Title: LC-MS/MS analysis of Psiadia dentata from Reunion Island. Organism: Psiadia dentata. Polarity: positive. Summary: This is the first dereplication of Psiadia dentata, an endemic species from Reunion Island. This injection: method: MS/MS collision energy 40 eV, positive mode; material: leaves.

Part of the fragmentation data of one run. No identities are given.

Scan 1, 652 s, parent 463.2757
257.1540	100
121.1015	96
107.0855	92
133.1012	84
95.0856	80
145.1013	70
119.0856	68
81.0700	67
159.1170	67
105.0699	67

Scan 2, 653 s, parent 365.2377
93.0699	100
81.0699	91
107.0860	91
95.0857	83
105.0700	82
119.0857	67
145.1012	59
133.1013	58
121.1014	55
111.0810	55

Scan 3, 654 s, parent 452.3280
155.0706	100
89.0599	66
57.0701	26
157.0862	22
45.0341	21
107.0705	20
111.0444	20
101.0962	17
163.1333	16
173.0816	14

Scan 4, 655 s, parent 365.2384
119.0857	100
93.0700	97
107.0860	86
105.0700	84
121.1014	82
133.1012	78
95.0858	68
147.1176	56
159.1175	56
111.0809	55

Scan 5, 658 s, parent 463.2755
145.1008	100
133.1010	83
107.0856	79
81.0701	79
121.1012	75
60.0445	73
147.1168	70
159.1170	69
83.0494	64
95.0855	64

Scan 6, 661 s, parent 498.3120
83.0493	100
81.0700	60
55.0544	35
137.1323	13
95.0854	11
227.0910	7
101.0595	6
84.0523	6
127.0398	5
97.0292	5

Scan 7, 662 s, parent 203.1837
105.0703	100
91.0540	77
119.0855	60
79.0541	38
67.0544	36
81.0700	29
55.0544	28
95.0853	25
145.1014	20
117.0698	20

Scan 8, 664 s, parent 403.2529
171.1387	100
95.0852	53
119.0858	52
107.0857	49
83.0490	48
105.0702	44
133.1015	42
55.0545	40
147.1173	39
109.1011	38

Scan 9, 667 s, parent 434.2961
83.0493	100
111.0443	65
133.1013	48
101.0599	38
107.0858	37
109.1015	36
121.1013	36
93.0701	34
95.0856	33
199.1485	32

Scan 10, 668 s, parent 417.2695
111.0444	100
83.0492	81
93.0699	72
133.1016	64
109.1015	63
107.0858	60
105.0701	58
95.0857	56
81.0699	52
119.0857	48

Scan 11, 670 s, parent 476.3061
259.1698	100
83.0491	55
60.0447	52
111.0443	50
133.1015	49
107.0857	43
109.1012	37
95.0856	35
121.1014	34
159.1170	32

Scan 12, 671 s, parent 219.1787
189.1275	100
190.1307	21
111.0807	19
161.0962	10
204.1510	10
91.0541	10
97.0649	9
105.0699	9
93.0700	8
67.0543	7

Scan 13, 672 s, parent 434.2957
259.1696	100
83.0493	91
107.0858	48
55.0546	47
93.0700	39
101.0599	33
121.1013	32
95.0855	32
133.1014	29
105.0701	28

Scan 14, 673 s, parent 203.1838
105.0700	100
91.0543	51
119.0856	38
79.0544	27
117.0699	27
67.0544	26
55.0546	24
145.1012	22
131.0855	21
81.0700	20

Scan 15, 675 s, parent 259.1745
91.0541	100
93.0698	73
105.0700	69
79.0543	54
107.0852	49
119.0856	40
117.0698	27
81.0702	25
95.0851	20
67.0542	19

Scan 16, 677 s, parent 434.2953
259.1694	100
107.0857	57
93.0700	41
83.0492	36
121.1015	35
95.0855	33
105.0700	30
119.0857	28
133.1014	28
203.1071	27

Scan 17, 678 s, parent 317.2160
93.0700	100
105.0700	82
107.0858	68
91.0543	66
119.0857	57
79.0543	55
81.0700	49
95.0855	46
133.1014	34
121.1014	33

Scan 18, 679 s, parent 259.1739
91.0542	100
79.0543	82
93.0700	73
105.0701	68
107.0858	44
81.0699	41
119.0858	32
67.0543	30
55.0544	24
95.0856	22

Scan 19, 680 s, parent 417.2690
259.1696	100
107.0858	75
93.0698	69
95.0855	57
105.0700	56
81.0698	56
119.0858	48
109.1016	46
121.1014	45
133.1013	40

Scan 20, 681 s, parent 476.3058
259.1690	100
107.0857	48
191.1068	47
145.1014	46
83.0492	35
217.1223	34
159.1166	34
95.0854	31
133.1015	30
121.1015	30

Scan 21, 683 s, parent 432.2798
83.0492	100
191.1068	70
145.1013	67
55.0546	65
107.0858	49
105.0701	49
81.0700	38
95.0856	37
119.0857	37
219.1380	37

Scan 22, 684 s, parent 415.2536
55.0545	100
83.0493	94
145.1013	79
81.0698	62
107.0858	60
105.0702	57
95.0855	53
93.0699	49
119.0856	47
191.1067	45

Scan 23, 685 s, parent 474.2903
83.0492	100
191.1067	92
145.1014	69
107.0858	62
55.0542	57
217.1226	47
231.1376	47
219.1373	46
159.1174	39
95.0855	39

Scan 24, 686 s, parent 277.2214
105.0699	100
145.1012	73
93.0699	73
159.1169	65
119.0857	57
107.0858	56
81.0700	54
201.1635	54
91.0542	49
95.0857	43

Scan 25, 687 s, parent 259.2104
105.0700	100
93.0699	67
81.0699	67
91.0543	65
79.0544	60
107.0857	47
67.0544	46
145.1016	44
95.0857	44
119.0856	41

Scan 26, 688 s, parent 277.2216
194.0211	100
105.0703	31
93.0700	25
159.1168	22
145.1014	21
107.0851	20
119.0858	18
81.0700	17
95.0855	17
91.0543	17

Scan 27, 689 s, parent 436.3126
98.9843	100
259.1688	51
145.1014	49
121.1013	37
107.0860	37
191.1066	36
133.1013	36
119.0860	33
95.0851	30
159.1166	28

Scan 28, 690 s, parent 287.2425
180.0809	100
105.0698	33
143.0859	21
119.0855	21
93.0701	21
145.1017	17
107.0852	17
131.0860	16
181.0854	15
91.0536	14

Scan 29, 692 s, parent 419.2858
171.1376	100
57.0701	51
145.1009	37
105.0699	29
106.0654	29
159.1166	29
107.0851	28
119.0851	24
81.0696	24
95.0856	24

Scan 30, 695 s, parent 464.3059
231.1382	100
257.1542	61
211.1484	50
161.1328	48
201.1641	44
185.1331	42
111.0807	39
101.0601	37
133.1013	36
145.1012	35
